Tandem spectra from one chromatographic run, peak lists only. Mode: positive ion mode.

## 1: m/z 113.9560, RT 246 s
113.960|100.0,
90.943|69.8,
108.955|25.4,
100.940|9.0,
91.943|4.0,
109.957|3.9

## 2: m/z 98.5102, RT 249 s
87.000|100.0,
96.006|79.5,
97.007|13.4,
78.002|7.1,
77.990|4.7,
93.998|4.7,
95.006|4.4

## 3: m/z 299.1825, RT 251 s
299.185|100.0,
258.305|4.9,
254.887|4.7,
260.907|4.6,
228.034|4.2,
234.881|4.2,
285.907|4.2,
248.016|4.0,
276.911|4.0,
239.178|3.9,
296.920|3.9,
129.932|3.7,
236.887|3.7,
229.029|3.5,
293.885|3.5,
294.940|3.5,
266.847|3.3,
275.329|3.3,
293.924|3.2,
197.874|3.0,
201.972|2.8,
230.866|2.8

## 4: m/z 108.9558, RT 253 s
86.999|100.0,
96.005|74.0,
86.002|13.8,
90.902|7.3,
78.067|4.3,
99.945|4.1

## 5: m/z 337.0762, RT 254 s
314.878|100.0,
295.089|92.3,
263.123|79.5,
290.868|76.9,
335.217|76.9,
330.930|74.4,
306.020|71.8,
305.104|69.2,
254.925|64.1,
268.875|61.5,
300.861|61.5,
259.921|59.0,
300.025|59.0,
316.890|59.0,
236.979|56.4,
312.081|56.4,
187.081|53.8,
205.046|53.8,
255.064|53.8,
334.296|51.3,
245.973|48.7,
278.991|48.7,
232.923|46.2,
225.060|43.6,
270.864|43.6,
260.873|41.0,
277.182|41.0,
292.867|41.0

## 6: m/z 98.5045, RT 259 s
96.005|100.0,
86.999|88.8,
95.006|10.2,
90.946|8.2,
77.993|6.8,
86.004|5.8,
90.003|5.8,
95.978|5.8

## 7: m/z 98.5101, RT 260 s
96.004|100.0,
87.000|93.2,
95.006|9.9,
77.992|9.4,
97.007|8.4,
76.996|4.6,
90.103|4.1

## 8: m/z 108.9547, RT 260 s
86.999|100.0,
96.006|50.2,
86.004|14.8,
90.895|8.7,
99.943|8.5,
97.003|6.8,
98.014|5.9,
87.096|5.3,
105.008|5.0,
77.994|4.1

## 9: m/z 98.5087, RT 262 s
87.001|100.0,
96.005|61.7,
97.006|15.3,
86.979|11.4,
95.006|7.8

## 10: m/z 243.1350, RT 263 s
243.134|100.0,
197.970|7.4,
159.968|6.8,
171.961|6.8,
180.067|6.1,
230.926|5.5,
178.975|5.2,
208.929|4.8,
236.872|4.7,
227.917|4.3,
178.958|4.2,
198.928|4.2,
189.979|4.0,
238.929|4.0,
93.034|3.9,
213.950|3.9,
220.901|3.9,
159.987|3.5,
146.962|3.4,
158.079|3.4,
209.924|3.4,
84.958|3.2,
149.007|3.2,
185.981|3.2,
201.984|3.2,
229.002|3.2,
219.992|3.1,
237.873|3.1

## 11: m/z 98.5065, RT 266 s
87.000|100.0,
96.005|58.1,
90.944|10.7,
95.010|9.8,
86.002|5.1,
87.997|4.2

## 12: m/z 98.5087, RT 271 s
87.000|100.0,
96.005|46.1,
97.007|8.4,
92.941|5.2

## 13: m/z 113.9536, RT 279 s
90.943|100.0,
108.955|39.5,
100.940|28.5

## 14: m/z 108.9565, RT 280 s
96.005|100.0,
86.999|97.7,
95.007|28.0,
86.002|25.9,
105.010|24.7,
90.940|13.4,
99.944|9.5,
108.955|9.5,
106.007|8.3,
77.994|7.4,
107.018|6.7,
99.008|6.5,
100.936|6.0,
104.013|6.0,
87.068|5.5

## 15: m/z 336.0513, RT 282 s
314.142|100.0,
291.124|71.2,
273.114|55.9,
229.017|54.2,
90.897|49.1,
150.040|49.1,
151.094|49.1,
157.053|49.1,
308.931|47.5,
231.067|45.8,
292.886|45.8,
116.922|39.0,
235.965|39.0,
302.901|39.0,
109.093|37.3,
231.884|35.6,
252.083|35.6,
228.025|30.5,
256.850|30.5,
268.865|30.5,
306.028|30.5,
307.142|30.5,
257.132|28.8,
290.870|28.8,
183.989|27.1,
309.134|27.1,
311.204|27.1

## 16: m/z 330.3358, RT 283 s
330.336|100.0,
282.884|11.5,
264.871|11.0,
246.864|10.5,
307.209|9.3,
283.867|8.5,
283.895|7.3,
208.883|7.1,
311.995|7.1,
305.903|6.5,
202.864|6.4,
247.861|5.0,
146.032|4.9,
247.985|4.4,
266.870|4.3,
167.961|4.2,
219.875|4.2,
297.958|3.7,
254.892|3.6,
271.120|3.6,
295.014|3.6,
185.105|3.5,
236.048|3.5,
77.002|3.3,
178.977|3.3,
190.874|3.3,
205.099|3.3,
218.869|3.3

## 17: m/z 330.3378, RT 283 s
330.336|100.0,
282.887|30.0,
264.877|7.9,
292.344|3.9,
306.865|3.4,
284.870|3.3,
204.940|3.2,
290.135|3.2,
309.220|3.1,
326.903|3.0,
76.998|2.8,
308.329|2.8,
307.071|2.7,
121.010|2.6,
238.879|2.6,
287.329|2.6,
328.350|2.6,
226.261|2.5,
298.881|2.5,
310.862|2.5,
260.104|2.4,
281.894|2.4,
308.971|2.4,
285.893|2.3,
306.066|2.3,
178.975|2.2,
223.883|2.2,
293.192|2.2

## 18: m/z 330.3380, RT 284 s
330.337|100.0,
282.884|35.6,
264.868|16.9,
226.895|8.4,
308.879|7.2,
291.876|6.8,
77.000|6.4,
295.853|6.4,
305.857|6.2,
259.109|5.1,
288.955|5.1,
307.895|4.9,
256.098|4.7,
284.848|4.7,
285.857|4.7,
322.362|4.7,
328.291|4.7,
121.962|4.5,
172.011|4.5,
208.879|4.5,
237.906|4.5,
312.343|4.3,
85.098|4.1,
190.874|4.1,
241.833|4.1,
278.894|4.1,
286.309|4.1,
300.969|4.1

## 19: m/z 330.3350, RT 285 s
330.338|100.0,
282.886|27.7,
264.875|21.0,
246.860|17.1,
284.844|14.9,
236.875|12.8,
307.215|12.5,
289.975|12.2,
299.356|9.8,
312.338|8.5,
153.035|7.9,
130.072|7.6,
242.053|7.6,
311.306|7.6,
208.990|7.3,
266.084|7.3,
184.954|7.0,
190.870|7.0,
250.288|7.0,
258.852|7.0,
261.902|7.0,
307.858|7.0,
208.876|6.7,
289.091|6.7,
297.884|6.7,
304.009|6.4,
306.888|6.1,
308.213|6.1

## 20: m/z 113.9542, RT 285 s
90.944|100.0,
108.955|33.1,
100.938|19.8

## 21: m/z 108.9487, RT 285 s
86.998|100.0,
96.005|73.9,
99.944|15.4,
86.002|13.7,
76.995|7.5,
77.993|5.5,
94.988|5.2,
105.011|5.2,
108.952|4.2

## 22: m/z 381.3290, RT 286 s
381.331|100.0,
347.016|13.2,
316.975|12.9,
293.695|11.0,
339.063|10.1,
363.321|10.1,
326.990|8.8,
332.932|8.2,
347.874|8.2,
356.991|8.2,
361.232|8.2,
318.386|7.9,
358.000|7.9,
333.909|7.2,
214.128|6.9,
337.165|6.9,
296.849|6.6,
327.988|6.3,
348.017|6.0,
365.245|6.0,
363.198|5.7,
152.957|5.3,
338.090|5.3,
357.187|5.0,
359.136|5.0

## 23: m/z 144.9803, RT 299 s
121.962|100.0,
144.978|38.1,
131.958|15.5,
123.959|4.8

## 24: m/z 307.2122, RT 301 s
307.209|100.0,
223.114|37.8,
305.157|33.3,
239.112|25.1,
153.000|19.1,
171.009|16.2,
172.014|16.2,
305.246|13.7,
121.011|10.0,
138.007|9.4,
205.106|9.1,
154.000|7.7,
193.070|7.5,
213.257|7.3,
141.957|6.7,
173.011|6.7,
270.904|6.7,
305.295|6.7,
278.879|6.4,
285.841|6.4,
155.017|6.2,
138.980|6.0,
258.876|5.6,
274.172|5.6,
137.007|5.4,
267.127|5.2,
169.103|5.0,
170.987|5.0

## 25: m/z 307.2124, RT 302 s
307.211|100.0,
223.120|31.1,
305.158|28.6,
171.010|18.8,
137.007|14.7,
239.108|14.0,
305.250|9.3,
221.101|9.1,
141.962|8.9,
155.018|8.4,
172.011|7.7,
305.207|7.5,
121.013|7.0,
123.962|6.3,
224.117|6.3,
138.005|6.1,
153.003|5.9,
172.035|5.4,
172.984|5.0,
171.066|4.8,
201.857|4.8,
150.963|4.7,
240.115|4.7,
283.045|4.3,
264.094|4.1,
107.067|3.9,
131.972|3.8,
159.965|3.6

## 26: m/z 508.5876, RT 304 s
508.582|100.0,
207.973|7.2,
249.104|7.2,
312.142|7.2,
235.974|6.5,
374.843|6.1,
223.099|5.8,
469.803|5.8,
85.096|5.4,
123.117|5.4,
492.299|5.4,
152.983|5.1,
348.909|5.1,
411.859|5.1,
109.060|4.9,
186.904|4.9,
361.170|4.9,
442.405|4.9,
449.107|4.9,
493.174|4.9,
304.990|4.7,
337.114|4.7,
387.149|4.7,
253.106|4.4,
439.993|4.4,
182.963|4.2,
248.979|4.2,
489.860|4.0

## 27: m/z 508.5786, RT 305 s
508.583|100.0,
506.570|8.6,
210.961|8.3,
370.449|7.4,
403.344|6.9,
494.366|6.6,
265.979|6.1,
447.072|6.1,
198.189|5.9,
350.772|5.9,
470.535|5.9,
306.960|5.6,
279.227|5.1,
449.196|5.1,
481.784|5.1,
506.433|5.1,
266.246|4.9,
468.726|4.9,
492.821|4.7,
224.063|4.4,
340.940|4.4,
291.088|4.2,
395.174|4.2,
487.847|4.2,
506.504|4.2,
424.691|3.9

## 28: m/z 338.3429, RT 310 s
308.900|100.0,
292.882|59.6,
278.246|50.9,
131.974|49.1,
223.243|45.6,
300.298|43.9,
142.132|42.1,
203.863|40.3,
277.285|40.3,
135.116|38.6,
233.844|36.9,
270.853|36.9,
321.320|36.9,
258.863|33.3,
193.076|31.6,
276.078|31.6,
309.915|31.6,
236.132|29.8,
90.942|28.1,
128.101|28.1,
338.344|28.1

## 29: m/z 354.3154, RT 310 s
331.302|100.0,
354.318|57.8,
313.297|24.4,
338.343|23.4,
332.306|19.5,
349.317|11.4,
332.278|9.4,
319.166|9.1,
330.289|9.1,
75.022|8.8,
95.011|8.8,
157.082|8.4,
309.119|8.4,
322.290|8.4,
196.967|8.1,
295.283|8.1,
295.961|8.1,
77.000|7.5,
125.132|7.5,
173.113|7.5,
181.068|7.5,
275.078|7.5,
330.185|7.5,
338.286|7.5,
223.178|7.1,
285.259|7.1,
148.081|6.8,
219.873|6.8

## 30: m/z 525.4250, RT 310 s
525.428|100.0,
507.432|20.8,
522.600|17.2,
523.599|11.1,
523.420|9.9,
242.894|9.3,
508.418|8.4,
439.308|7.5,
492.320|7.5,
369.278|7.2,
501.167|7.2,
478.930|6.9,
123.099|6.6,
202.893|6.6,
270.860|6.6,
519.802|6.6,
461.179|6.3,
161.056|6.0,
319.225|6.0,
168.963|5.7,
505.449|5.7,
181.054|5.4,
294.844|5.4,
307.124|5.4,
366.140|5.4,
302.299|5.1,
367.935|5.1,
390.112|5.1

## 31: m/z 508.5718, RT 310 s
376.309|100.0,
369.225|78.7,
227.928|53.2,
232.964|48.9,
375.155|48.9,
231.905|46.8,
402.209|46.8,
446.242|46.8,
418.995|44.7,
421.926|44.7,
351.127|38.3,
387.771|38.3,
489.308|38.3,
282.303|36.2,
217.946|34.0,
500.410|34.0

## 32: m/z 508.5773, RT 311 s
508.579|100.0,
506.495|10.1,
495.268|7.7,
204.950|7.0,
232.961|7.0,
203.060|6.0,
445.222|5.8,
447.508|5.8,
488.104|5.8,
327.808|5.3,
471.790|5.0,
270.795|4.8,
281.039|4.8,
417.702|4.8,
447.725|4.8,
484.104|4.8,
452.403|4.6,
479.210|4.6,
404.776|4.3,
314.856|4.1,
315.126|4.1,
170.948|3.8,
208.912|3.8,
310.867|3.8,
322.818|3.8,
369.189|3.8,
375.128|3.8,
405.787|3.8

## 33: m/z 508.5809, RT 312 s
508.581|100.0,
256.010|5.0,
337.756|4.9,
427.525|4.7,
162.906|4.6,
361.921|4.6,
501.915|4.4,
453.241|4.2,
192.947|4.1,
225.207|3.8,
506.446|3.8,
453.025|3.6,
487.270|3.6,
286.836|3.5,
415.881|3.5,
480.260|3.5,
285.329|3.3,
304.894|3.1,
373.783|3.1,
480.099|3.1,
434.700|3.0,
212.047|2.8,
227.935|2.8,
307.175|2.8,
339.245|2.8,
505.354|2.8,
401.219|2.7,
212.945|2.5

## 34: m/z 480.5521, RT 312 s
480.552|100.0,
106.058|9.4,
199.063|8.6,
101.067|7.2,
381.327|7.0,
428.054|7.0,
256.297|6.1,
236.127|5.9,
363.098|5.9,
396.023|5.6,
461.254|5.6,
411.029|5.3,
478.359|5.3,
202.939|4.8,
464.294|4.5,
317.849|4.3,
420.232|4.3,
463.346|4.3

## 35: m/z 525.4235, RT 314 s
525.426|100.0,
508.416|26.9,
507.414|25.1,
522.590|23.1,
509.405|10.0,
405.336|8.2,
226.993|7.9,
523.613|7.7,
439.326|7.4,
481.291|7.4,
224.122|7.2,
434.126|7.2,
204.972|6.4,
268.266|5.9,
465.180|5.9,
271.123|5.6,
272.126|5.6,
481.260|5.6,
499.834|5.6,
510.400|5.6,
428.332|5.4,
456.005|5.4,
235.996|5.1,
417.870|5.1,
464.840|5.1,
511.373|5.1,
512.485|5.1,
270.312|4.9

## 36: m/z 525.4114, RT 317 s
508.419|100.0,
523.610|79.3,
522.595|75.3,
521.595|64.9,
507.418|57.7,
509.415|46.4,
356.857|40.2,
442.317|34.0,
301.970|32.0,
97.098|29.9,
477.875|28.9,
170.996|27.8,
509.384|27.8,
302.266|24.7,
373.954|23.7,
190.874|22.7,
333.301|22.7,
327.923|19.6,
385.200|18.5,
419.109|18.5,
523.825|18.5,
173.011|17.5,
175.034|17.5,
439.330|17.5,
510.387|17.5,
353.964|16.5,
374.143|16.5,
405.271|16.5

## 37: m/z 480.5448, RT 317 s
480.552|100.0,
135.963|8.0,
442.825|7.7,
143.060|7.3,
249.871|7.0,
286.792|5.2,
169.053|4.9,
338.122|4.9,
170.188|4.7,
370.296|4.7,
455.097|4.7,
251.269|4.4,
461.427|4.4,
251.126|4.0,
323.215|4.0,
347.163|4.0,
443.833|4.0,
288.981|3.7,
355.040|3.7

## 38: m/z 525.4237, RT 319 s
525.426|100.0,
507.421|19.4,
522.601|18.7,
509.392|12.1,
239.097|7.6,
485.150|5.7,
508.409|5.5,
507.379|5.4,
523.586|5.0,
239.240|4.8,
177.087|4.5,
271.129|4.5,
184.888|4.2,
241.068|4.2,
137.054|4.0,
209.069|4.0,
401.227|3.6,
208.062|3.5,
230.005|3.5,
523.096|3.5,
229.063|3.3,
271.118|3.3,
488.260|3.3,
523.439|3.3,
171.000|3.1,
510.438|3.1,
299.132|2.9,
509.286|2.9

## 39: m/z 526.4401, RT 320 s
507.423|100.0,
523.592|76.8,
508.424|75.4,
524.604|65.8,
509.394|61.7,
271.124|53.4,
196.068|46.6,
524.465|46.6,
469.316|45.2,
523.422|43.8,
199.176|42.5,
500.224|41.1,
224.900|38.4,
509.354|32.9,
171.001|31.5,
223.133|31.5,
355.905|31.5,
446.273|30.1,
510.412|30.1,
524.518|30.1,
273.132|28.8,
281.139|28.8,
524.394|28.8,
237.226|27.4,
297.091|27.4,
524.335|27.4,
116.067|24.7,
145.086|24.7

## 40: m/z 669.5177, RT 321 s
669.520|100.0,
508.413|10.3,
667.573|9.6,
339.233|9.3,
460.990|8.1,
337.138|7.6,
568.390|7.6,
607.318|7.6,
667.494|6.4,
653.532|6.1,
415.233|5.9,
297.102|5.6,
477.764|5.6,
652.513|5.4,
178.964|5.1,
315.020|5.1,
391.303|4.9,
572.071|4.9,
666.693|4.9,
214.986|4.7,
353.269|4.7,
558.009|4.7,
601.346|4.7,
340.233|4.4,
394.267|4.4,
503.241|4.4,
567.375|4.4,
666.637|4.4

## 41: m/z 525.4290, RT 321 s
525.428|100.0,
507.415|37.2,
523.600|23.8,
522.586|10.9,
199.142|7.7,
271.125|7.3,
491.338|6.7,
203.046|6.3,
283.129|6.3,
508.412|6.3,
458.899|5.2,
511.397|5.0,
444.217|4.8,
477.339|4.8,
509.396|4.8,
459.498|4.6,
197.051|4.4,
250.890|4.4,
479.828|4.2,
523.398|4.2,
171.031|3.8,
247.159|3.8,
429.270|3.8,
461.775|3.6,
133.099|3.5,
228.236|3.5,
313.286|3.5,
435.759|3.5

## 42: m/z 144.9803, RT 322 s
121.963|100.0,
144.980|34.1,
131.958|14.3,
123.962|4.8

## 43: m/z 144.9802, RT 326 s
121.963|100.0,
144.980|33.2,
131.958|14.5,
123.963|4.3

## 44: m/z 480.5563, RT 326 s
480.550|100.0,
308.883|5.7,
256.298|5.4,
451.360|5.3,
205.084|4.9,
478.507|4.9,
310.166|4.6,
472.302|4.4,
422.195|4.3,
437.904|4.3,
256.808|4.1,
294.178|4.1,
140.068|3.9,
402.971|3.9,
477.457|3.8,
315.100|3.4,
399.786|3.1,
423.786|3.1,
311.242|3.0,
354.009|3.0,
474.378|3.0,
242.244|2.8,
368.184|2.8,
463.897|2.8,
464.324|2.8

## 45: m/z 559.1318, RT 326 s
559.133|100.0,
373.096|6.2,
357.068|5.4,
557.428|2.3,
374.137|2.3,
224.063|2.1,
299.061|1.9,
371.106|1.8,
299.082|1.7,
557.191|1.7,
547.150|1.7,
408.944|1.5,
557.532|1.5,
353.184|1.4,
557.590|1.4,
372.126|1.4,
557.469|1.4,
281.056|1.3,
436.999|1.3,
240.948|1.2,
356.082|1.2,
408.016|1.2,
295.171|1.1,
301.099|1.1,
318.931|1.1,
155.009|1.1,
283.880|1.1,
137.127|1.0

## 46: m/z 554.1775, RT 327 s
371.103|100.0,
355.071|68.7,
223.063|59.8,
372.101|57.3,
299.066|38.6,
224.065|33.3,
297.081|32.4,
373.092|29.2,
551.639|19.9,
357.076|19.4,
285.008|18.7,
207.033|16.4,
287.012|14.2,
356.072|12.1,
281.048|11.9,
298.086|11.2,
300.069|10.5,
359.027|9.6,
223.036|8.2,
101.094|7.5,
190.020|7.5,
286.011|7.5,
285.132|7.3,
341.022|7.3,
369.341|7.3,
209.008|6.6,
225.882|6.6,
299.002|6.6

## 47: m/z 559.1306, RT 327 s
559.130|100.0,
556.515|14.1,
557.291|11.5,
557.577|9.6,
339.245|9.3,
477.999|9.3,
319.277|8.7,
434.809|8.7,
286.804|7.7,
518.164|7.7,
261.237|7.4,
445.136|7.4,
501.227|7.4,
557.370|7.4,
533.157|7.0,
526.628|6.7,
529.451|6.7,
147.974|6.4,
331.215|6.4,
357.046|6.4,
452.424|6.4,
503.411|6.1,
557.516|6.1,
124.081|5.8,
169.099|5.8,
286.997|5.8,
349.198|5.8,
365.019|5.8

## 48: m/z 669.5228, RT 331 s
669.524|100.0,
507.415|29.5,
340.235|17.3,
339.225|9.9,
509.440|7.2,
553.455|7.2,
649.526|6.8,
667.550|6.5,
391.319|6.1,
417.090|6.1,
431.244|6.1,
652.506|6.1,
359.772|5.6,
515.247|5.6,
667.384|5.6,
383.352|5.2,
564.503|5.2,
629.240|5.2,
478.212|5.0,
602.503|5.0,
211.055|4.7,
283.092|4.7,
311.292|4.7,
405.073|4.7,
486.228|4.7,
504.076|4.7,
584.394|4.7,
666.559|4.7

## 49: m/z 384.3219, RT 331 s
338.343|100.0,
382.427|44.8,
196.075|43.7,
303.310|41.7,
156.145|35.4,
220.868|34.4,
271.935|29.2,
372.066|29.2,
368.336|28.1,
151.140|27.1,
212.201|27.1,
270.134|26.0,
273.025|25.0,
364.264|25.0,
322.327|22.9,
161.088|21.9,
323.322|21.9,
382.351|21.9,
197.079|20.8,
197.111|20.8,
221.087|20.8,
305.177|19.8,
339.354|17.7,
356.934|17.7,
311.111|16.7

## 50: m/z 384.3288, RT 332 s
384.332|100.0,
338.342|16.4,
252.051|6.7,
209.190|6.1,
382.411|6.1,
176.992|5.9,
339.336|5.9,
142.157|5.5,
382.330|5.3,
348.302|5.1,
345.337|4.9,
303.309|4.6,
326.341|4.6,
115.076|4.4,
170.149|4.2,
337.005|4.2,
170.102|3.6,
275.007|3.6,
339.807|3.6,
272.008|3.2

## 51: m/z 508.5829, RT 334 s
508.584|100.0,
269.844|2.9,
506.545|2.2,
506.587|2.1,
310.158|2.0,
331.302|2.0,
506.343|2.0,
433.900|1.9,
257.296|1.7,
375.914|1.7,
399.054|1.7,
307.140|1.6,
493.273|1.6,
184.124|1.5,
352.214|1.5,
469.373|1.5,
177.006|1.4,
203.073|1.4,
306.228|1.4,
212.949|1.3,
239.237|1.3,
254.112|1.3,
282.048|1.3,
337.105|1.3,
463.227|1.3,
173.080|1.2,
179.064|1.2,
181.156|1.2

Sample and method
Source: Homo sapiens
Acquired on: maXis
This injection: run type: standard
Title: DrugMetabolism
